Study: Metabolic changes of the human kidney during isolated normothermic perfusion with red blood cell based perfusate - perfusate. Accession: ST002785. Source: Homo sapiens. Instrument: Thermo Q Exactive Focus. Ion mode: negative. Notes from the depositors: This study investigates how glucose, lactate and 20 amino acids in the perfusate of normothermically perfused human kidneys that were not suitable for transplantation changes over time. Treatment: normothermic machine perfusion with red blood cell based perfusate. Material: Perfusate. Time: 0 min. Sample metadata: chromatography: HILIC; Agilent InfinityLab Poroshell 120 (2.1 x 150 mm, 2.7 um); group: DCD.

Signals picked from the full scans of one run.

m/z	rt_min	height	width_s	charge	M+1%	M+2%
329.269	2.00	6.7e4	4	-	-	-
295.264	2.00	6.5e4	4	-	-	-
140.987	2.00	5.9e4	10	-	-	-
199.035	2.00	5.5e4	10	-	-	-
388.876	2.00	5.4e4	2	-	-	-
270.088	2.00	5.4e4	8	-	-	-
373.204	2.00	4.7e4	2	-	-	-
343.219	2.00	4.4e4	2	-	-	-
136.991	2.00	3.9e4	7	-	-	-
397.368	2.00	3.7e4	2	-	-	-
218.991	2.00	3.7e4	5	-	-	-
363.251	2.00	3.5e4	2	-	-	-
206.973	2.00	3.4e4	8	-	-	-
295.107	2.00	3.2e4	7	-	-	-
313.191	2.01	2.5e5	2	1	20	29
151.026	2.01	2.4e5	10	-	-	-
343.285	2.01	2.0e5	2	-	-	-
315.209	2.01	2.0e5	3	-	-	-
297.152	2.01	2.0e5	7	1	18	-
511.473	2.01	1.8e5	2	-	-	-
239.201	2.01	1.8e5	2	-	-	-
337.235	2.01	1.8e5	2	-	-	-
158.049	2.01	1.7e5	7	-	-	-
539.504	2.01	1.5e5	2	1	33	-
349.205	2.01	1.4e5	2	-	-	-
421.329	2.01	1.3e5	2	-	-	-
337.205	2.01	1.2e5	2	-	-	-
137.024	2.01	9.2e4	2	-	-	-
365.236	2.01	9.1e4	3	-	-	-
341.269	2.01	8.8e4	3	-	-	-
570.349	2.01	8.7e4	2	-	-	-
378.312	2.01	8.5e4	1	-	-	-
108.902	2.01	7.9e4	11	-	-	-
179.057	2.01	7.7e4	5	-	-	-
118.969	2.01	7.4e4	10	-	-	-
197.060	2.01	7.3e4	7	-	-	-
146.024	2.01	7.0e4	13	-	-	-
289.193	2.01	6.3e4	2	-	-	-
185.049	2.01	6.0e4	7	-	-	-
110.899	2.01	5.6e4	10	-	-	-
377.450	2.01	5.4e4	2	-	-	-
131.957	2.01	5.2e4	7	-	-	-
154.881	2.01	5.2e4	5	-	-	-
88.004	2.01	4.6e4	8	-	-	-
105.019	2.01	4.6e4	12	-	-	-
212.839	2.01	3.5e4	9	-	-	-
313.164	2.01	3.5e4	6	-	-	-
86.025	2.01	3.2e4	10	-	-	-
280.991	2.01	2.0e5	2	-	-	-
510.611	2.01	1.9e5	2	-	-	-
115.040	2.01	1.8e5	19	-	-	-
542.318	2.01	1.4e5	2	-	-	-
336.374	2.01	1.2e5	2	-	-	-
338.961	2.01	1.1e5	3	-	-	-
251.352	2.01	1.0e5	2	-	-	-
97.965	2.01	8.5e4	13	-	-	-
279.994	2.01	8.5e4	2	-	-	-
152.002	2.01	7.8e4	2	-	-	-
420.467	2.01	7.3e4	2	-	-	-
226.007	2.01	6.9e4	2	-	-	-
538.642	2.01	6.4e4	2	-	-	-
95.980	2.01	5.7e4	10	-	-	-
243.018	2.01	4.6e4	2	-	-	-
96.977	2.01	4.6e4	7	-	-	-
197.031	2.01	3.9e4	8	-	-	-
225.186	2.02	1.9e5	2	-	-	-
313.386	2.02	1.7e5	2	-	-	-
327.253	2.02	1.6e5	3	-	-	-
323.189	2.02	1.3e5	1	-	-	-
187.097	2.02	1.2e5	3	-	-	-
302.984	2.02	1.0e5	3	-	-	-
315.382	2.02	8.6e4	2	-	-	-
289.341	2.02	7.9e4	2	-	-	-
169.063	2.02	7.3e4	6	-	-	-
214.047	2.02	6.8e4	2	-	-	-
76.970	2.02	6.0e4	9	-	-	-
160.046	2.02	5.9e4	7	-	-	-
303.039	2.02	5.9e4	3	-	-	-
541.455	2.02	5.3e4	1	-	-	-
258.921	2.02	4.9e4	5	-	-	-
162.893	2.02	4.5e4	7	-	-	-
123.021	2.02	4.1e4	9	-	-	-
213.186	2.02	2.4e5	2	-	-	-
157.087	2.02	1.7e5	9	-	-	-
312.329	2.02	1.3e5	2	-	-	-
315.041	2.02	1.2e5	8	-	-	-
404.014	2.02	1.2e5	10	-	-	-
397.480	2.02	1.2e5	3	-	-	-
292.344	2.02	1.0e5	2	-	-	-
248.080	2.02	1.0e5	2	-	-	-
145.050	2.02	9.3e4	2	-	-	-
326.048	2.02	8.9e4	10	-	-	-
238.343	2.02	8.6e4	2	-	-	-
229.058	2.02	8.5e4	4	-	-	-
300.376	2.02	8.1e4	3	-	-	-
204.976	2.02	7.6e4	8	-	-	-
301.005	2.02	7.2e4	2	-	-	-
397.332	2.02	7.0e4	3	-	-	-
313.238	2.02	6.8e4	3	-	-	-
439.969	2.02	6.6e4	5	-	-	-
280.937	2.02	6.0e4	4	-	-	-
159.066	2.02	5.1e4	7	-	-	-
208.845	2.02	4.8e4	5	-	-	-
369.300	2.02	4.8e4	2	-	-	-
371.317	2.02	4.5e4	2	-	-	-
152.883	2.03	1.8e5	11	-	-	-
222.968	2.03	1.3e5	6	-	-	-
272.062	2.03	1.3e5	13	-	-	-
331.918	2.03	1.3e5	7	-	-	-
329.922	2.03	1.2e5	10	-	-	-
254.997	2.03	6.5e4	10	-	-	-
384.007	2.03	5.8e4	6	-	-	-
140.976	2.03	9.7e4	3	-	-	-
437.972	2.03	7.8e4	4	-	-	-
197.038	2.03	6.0e4	10	-	-	-
354.992	2.03	5.3e4	2	-	-	-
357.937	2.03	4.6e4	4	-	-	-
185.154	2.04	2.6e5	3	-	-	-
121.944	2.04	2.0e5	17	-	-	-
95.025	2.04	1.5e5	3	-	-	-
189.140	2.04	1.5e5	3	-	-	-
183.139	2.04	8.8e4	2	-	-	-
175.124	2.04	8.2e4	2	-	-	-
333.220	2.04	6.4e4	2	-	-	-
387.132	2.04	5.6e4	3	-	-	-
149.108	2.04	2.2e5	18	-	-	-
163.896	2.04	1.2e5	3	-	-	-
298.246	2.04	9.9e4	3	-	-	-
241.144	2.04	6.3e4	4	-	-	-
301.238	2.05	2.5e5	5	-	-	-
269.212	2.05	1.4e5	3	-	-	-
201.149	2.05	1.1e5	2	-	-	-
119.061	2.05	1.1e5	43	-	-	-
299.259	2.05	1.0e5	3	-	-	-
221.154	2.06	1.9e5	3	-	-	-
332.915	2.06	1.9e5	9	-	-	-
153.868	2.06	1.6e5	5	-	-	-
305.198	2.06	1.3e5	5	-	-	-
242.176	2.06	1.2e5	12	-	-	-
244.155	2.06	1.2e5	5	-	-	-
271.228	2.06	9.5e4	5	-	-	-
447.347	2.06	9.1e4	4	-	-	-
220.146	2.06	8.9e4	2	-	-	-
278.205	2.06	7.7e4	2	-	-	-
434.892	2.06	6.7e4	9	-	-	-
189.113	2.07	2.6e5	6	-	-	-
219.175	2.07	1.4e5	5	-	-	-
96.986	2.07	1.1e5	13	-	-	-
276.931	2.07	6.5e4	8	-	-	-
144.363	2.07	2.3e5	3	-	-	-
211.095	2.07	2.3e5	4	-	-	-
141.868	2.07	2.2e5	3	-	-	-
205.159	2.07	2.0e5	20	-	-	-
125.097	2.07	2.0e5	4	-	-	-
193.108	2.07	1.9e5	4	-	-	-
169.834	2.07	1.8e5	6	-	-	-
196.903	2.07	1.5e5	12	-	-	-
185.118	2.07	1.4e5	8	-	-	-
71.013	2.07	1.3e5	3	-	-	-
243.033	2.07	8.5e4	4	-	-	-
144.014	2.08	1.8e5	5	-	-	-
596.496	2.08	1.2e5	4	-	-	-
268.801	2.08	8.6e4	7	-	-	-
241.084	2.08	1.2e5	5	-	-	-
437.971	2.08	6.7e4	3	-	-	-
593.477	2.09	1.3e5	5	-	-	-
575.467	2.09	6.7e4	5	-	-	-
403.246	2.09	6.0e4	4	-	-	-
495.405	2.09	5.3e4	2	-	-	-
348.095	2.09	5.2e4	3	-	-	-
171.831	2.10	1.1e5	3	-	-	-
126.905	2.10	7.2e4	4	-	-	-
228.963	2.10	7.1e4	2	-	-	-
595.493	2.10	2.1e5	4	-	-	-
138.875	2.10	1.7e5	6	-	-	-
136.878	2.10	1.3e5	2	-	-	-
189.140	2.10	1.1e5	15	-	-	-
250.144	2.11	7.1e4	4	-	-	-
340.940	2.11	5.1e4	1	-	-	-
594.481	2.11	4.5e4	4	-	-	-
192.911	2.11	1.5e5	12	-	-	-
319.152	2.11	9.8e4	1	-	-	-
339.199	2.11	5.1e4	105	-	-	-
277.059	2.11	4.8e4	2	-	-	-
291.209	2.11	4.7e4	3	-	-	-
74.033	2.11	3.2e4	117	-	-	-
316.890	2.12	1.2e5	18	1	32	-
136.878	2.12	1.0e5	3	-	-	-
228.803	2.12	4.8e4	4	-	-	-
143.071	2.12	1.4e5	1	-	-	-
83.033	2.12	8.4e4	49	-	-	-
118.969	2.12	4.9e4	34	-	-	-
191.858	2.13	4.0e4	8	-	-	-
231.802	2.13	4.3e4	4	-	-	-
315.894	2.14	3.7e4	14	-	-	-
196.910	2.14	3.5e4	6	-	-	-
156.990	2.15	7.1e4	21	-	-	-
163.076	2.15	3.8e4	32	-	-	-
135.045	2.15	3.2e4	53	-	-	-
141.869	2.15	3.0e4	3	-	-	-
178.859	2.16	1.6e5	97	-	-	-
167.837	2.16	5.3e4	20	-	-	-
162.933	2.16	3.6e4	3	-	-	-
176.859	2.19	1.2e5	95	-	-	-
237.916	2.19	9.9e4	23	-	-	-
201.983	2.19	3.6e4	19	-	-	-
272.883	2.19	3.0e4	58	-	-	-
180.859	2.20	2.2e5	96	-	-	-
181.857	2.20	3.4e4	92	-	-	-
174.861	2.20	1.6e5	95	-	-	-
143.152	2.20	1.2e5	2	-	-	-
179.860	2.20	8.5e4	96	-	-	-
161.935	2.21	2.0e5	41	-	-	-
182.861	2.21	9.1e4	96	-	-	-
239.913	2.21	6.4e4	24	-	-	-
184.858	2.21	3.5e4	92	-	-	-
196.854	2.21	3.0e4	16	-	-	-
182.856	2.23	7.4e4	94	-	-	-
177.860	2.24	1.5e5	96	-	-	-
180.856	2.24	4.5e4	92	-	-	-
183.934	2.24	3.4e4	20	-	-	-
162.934	2.25	4.1e4	20	-	-	-
143.063	2.26	1.4e5	5	-	-	-
118.927	2.28	4.5e4	195	-	-	-
204.942	2.29	4.5e4	28	-	-	-
280.974	2.30	3.1e4	17	-	-	-
229.020	2.31	5.8e4	14	-	-	-
168.999	2.31	1.6e5	18	-	-	-
204.976	2.31	9.2e4	12	-	-	-
206.973	2.32	3.2e4	16	-	-	-
293.175	2.33	4.6e4	19	-	-	-
143.062	2.38	6.4e4	4	-	-	-
136.863	2.39	1.5e5	82	-	-	-
143.154	2.42	5.6e4	6	-	-	-
143.063	2.48	3.9e4	6	-	-	-
278.153	2.67	2.9e4	15	-	-	-
116.004	2.69	2.1e5	94	-	-	-
151.061	2.86	1.4e5	29	-	-	-
141.011	2.91	3.0e4	11	-	-	-
323.057	2.93	1.2e5	126	-	-	-
198.934	2.93	7.0e4	89	-	-	-
280.042	2.95	5.4e4	20	-	-	-
230.990	2.96	9.6e4	19	-	-	-
216.961	2.96	5.3e4	22	-	-	-
232.987	2.97	3.6e4	17	-	-	-
210.931	3.00	2.1e5	66	-	-	-
281.036	3.01	1.8e5	22	1	11	-
131.071	3.01	9.0e4	94	-	-	-
243.062	3.01	5.8e4	22	-	-	-
239.020	3.01	3.4e4	20	-	-	-
122.033	3.05	3.6e4	22	-	-	-
118.001	3.05	1.3e5	93	-	-	-
286.912	3.11	2.9e4	57	-	-	-
141.011	3.12	3.0e4	28	-	-	-
279.011	3.16	5.5e4	27	-	-	-
313.908	3.18	3.8e4	42	-	-	-
277.014	3.18	5.4e4	25	-	-	-
497.659	3.18	4.5e4	12	-	-	-
136.028	3.19	8.9e4	27	-	-	-
174.008	3.20	3.6e4	28	-	-	-
96.922	3.21	1.4e5	117	-	-	-
695.996	3.21	3.9e4	21	-	-	-
209.934	3.23	5.4e4	59	-	-	-
92.025	3.25	9.2e4	26	-	-	-
172.005	3.25	3.1e4	25	-	-	-
199.954	3.25	5.4e4	41	-	-	-
224.007	3.26	7.8e4	63	-	-	-
329.922	3.26	1.2e5	48	-	-	-
327.485	3.26	6.2e4	23	-	-	-
226.004	3.26	4.2e4	53	-	-	-
236.096	3.26	3.8e4	62	-	-	-
838.667	3.29	4.0e4	20	-	-	-
199.970	3.29	1.9e5	35	-	-	-
257.939	3.29	1.7e5	113	-	-	-
276.931	3.29	1.1e5	42	-	-	-
200.931	3.29	9.6e4	91	-	-	-
258.921	3.29	6.6e4	40	-	-	-
463.987	3.29	5.1e4	11	-	-	-
466.983	3.29	4.8e4	30	-	-	-
499.656	3.29	4.5e4	17	-	-	-
328.484	3.30	1.0e5	35	-	-	-
358.979	3.30	3.7e4	14	-	-	-
500.321	3.30	3.6e4	12	-	-	-
356.982	3.31	8.1e4	23	-	-	-
331.479	3.31	6.6e4	25	-	-	-
498.324	3.31	4.9e4	19	-	-	-
515.992	3.31	4.4e4	20	-	-	-
489.491	3.31	3.7e4	19	-	-	-
490.489	3.31	3.2e4	16	-	-	-
275.935	3.31	3.2e4	30	-	-	-
297.152	3.31	3.0e4	122	-	-	-
694.665	3.32	3.2e4	18	-	-	-
234.931	3.33	5.4e4	38	-	-	-
158.049	3.34	3.1e4	41	-	-	-
460.992	3.35	1.0e5	36	-	-	-
200.951	3.35	3.5e4	38	-	-	-
356.915	3.36	4.7e4	37	-	-	-
498.990	3.36	4.4e4	17	-	-	-
357.981	3.36	4.4e4	23	-	-	-
407.988	3.36	4.4e4	19	-	-	-
324.944	3.36	4.1e4	51	-	-	-
383.484	3.36	3.4e4	19	-	-	-
332.478	3.36	3.4e4	11	-	-	-
94.990	3.38	1.3e5	44	-	-	-
110.917	3.38	1.1e5	41	-	-	-
319.240	3.38	4.3e4	60	-	-	-
458.995	3.38	3.9e4	32	-	-	-
331.918	3.38	1.1e5	47	-	-	-
354.985	3.38	7.3e4	29	-	-	-
355.984	3.38	6.5e4	26	-	-	-
299.985	3.38	5.1e4	31	-	-	-
411.983	3.38	3.0e4	14	-	-	-
197.958	3.39	1.2e5	45	-	-	-
91.967	3.39	1.4e5	41	-	-	-
462.989	3.40	1.6e5	35	-	-	-
329.482	3.40	1.3e5	32	-	-	-
169.007	3.40	7.6e4	78	-	-	-
517.989	3.40	4.4e4	24	-	-	-
839.331	3.40	3.4e4	27	-	-	-
312.908	3.41	1.4e5	47	-	-	-
301.982	3.41	1.2e5	28	-	-	-
838.001	3.41	6.8e4	17	-	-	-
409.986	3.41	6.0e4	20	-	-	-
836.004	3.41	5.6e4	30	-	-	-
96.987	3.41	3.9e4	23	-	-	-
408.987	3.41	3.2e4	17	-	-	-
143.970	3.41	3.0e4	37	-	-	-
695.331	3.41	3.6e4	19	-	-	-
180.947	3.42	3.1e4	30	-	-	-
436.487	3.42	3.1e4	20	-	-	-
464.986	3.42	1.1e5	30	-	-	-
314.905	3.42	6.0e4	38	-	-	-
176.952	3.42	5.0e4	35	-	-	-
434.892	3.42	3.8e4	28	-	-	-
311.222	3.42	3.3e4	20	-	-	-
281.054	3.42	3.1e4	30	-	-	-
332.915	3.43	1.9e5	48	-	-	-
248.979	3.43	1.5e5	31	-	-	-
330.481	3.43	1.1e5	23	-	-	-
246.982	3.43	9.6e4	26	-	-	-
303.979	3.43	9.6e4	32	-	-	-
178.949	3.43	5.8e4	43	-	-	-
222.010	3.43	5.7e4	52	-	-	-
305.976	3.43	4.5e4	26	-	-	-
252.973	3.43	4.0e4	26	-	-	-
944.004	3.44	3.5e4	15	-	-	-
250.976	3.44	9.4e4	30	-	-	-
311.912	3.44	3.8e4	44	-	-	-
291.209	3.45	4.5e4	67	-	-	-
838.998	3.45	4.1e4	24	-	-	-
837.002	3.45	4.1e4	22	3	99	-
945.002	3.45	4.0e4	16	-	-	-
99.925	3.45	3.4e4	45	-	-	-
127.943	3.46	1.8e5	43	-	-	-
251.945	3.47	1.3e5	49	-	-	-
222.080	3.47	6.8e4	61	-	-	-
836.670	3.47	3.6e4	7	-	-	-
333.915	3.47	3.4e4	37	-	-	-
839.998	3.49	4.4e4	6	-	-	-
254.938	3.49	2.0e5	52	-	-	-
163.840	3.50	2.6e5	100	-	-	-
223.967	3.50	3.1e4	47	-	-	-
253.941	3.50	9.4e4	44	-	-	-
461.990	3.50	4.4e4	19	-	-	-
278.938	3.51	6.1e4	31	-	-	-
302.066	3.52	3.5e4	97	-	-	-
132.954	3.52	1.4e5	134	-	-	-
167.834	3.53	7.8e4	56	-	-	-
168.832	3.54	1.2e5	96	-	-	-
280.937	3.54	6.1e4	63	-	-	-
202.928	3.54	4.8e4	91	-	-	-
222.968	3.54	2.6e5	62	-	-	-
221.970	3.54	5.8e4	60	-	-	-
202.960	3.55	4.4e4	38	-	-	-
288.922	3.56	7.5e4	44	-	-	-
258.837	3.57	3.1e4	15	-	-	-
165.837	3.57	2.6e5	101	-	-	-
232.801	3.57	3.8e4	4	-	-	-
286.925	3.58	8.7e4	31	-	-	-
156.944	3.58	5.3e4	52	-	-	-
241.002	3.58	4.8e4	12	-	-	-
151.026	3.58	2.4e5	43	1	10	-
199.038	3.58	1.5e5	66	-	-	-
184.005	3.59	2.8e5	12	-	-	-
186.002	3.59	1.8e5	13	-	-	-
237.008	3.59	1.6e5	12	-	-	-
123.022	3.59	4.9e4	21	-	-	-
187.999	3.60	3.1e4	13	-	-	-
108.902	3.60	7.0e4	122	-	-	-
279.056	3.60	4.3e4	30	-	-	-
239.005	3.61	1.5e5	13	-	-	-
292.008	3.61	4.0e4	11	-	-	-
290.919	3.61	3.0e4	30	-	-	-
151.022	3.62	3.3e4	20	-	-	-
119.986	3.62	4.2e4	46	-	-	-
176.961	3.63	2.6e5	13	-	-	-
162.931	3.63	3.3e4	17	-	-	-
149.025	3.64	1.0e5	26	-	-	-
175.964	3.64	8.5e4	14	-	-	-
136.898	3.64	7.8e4	5	-	-	-
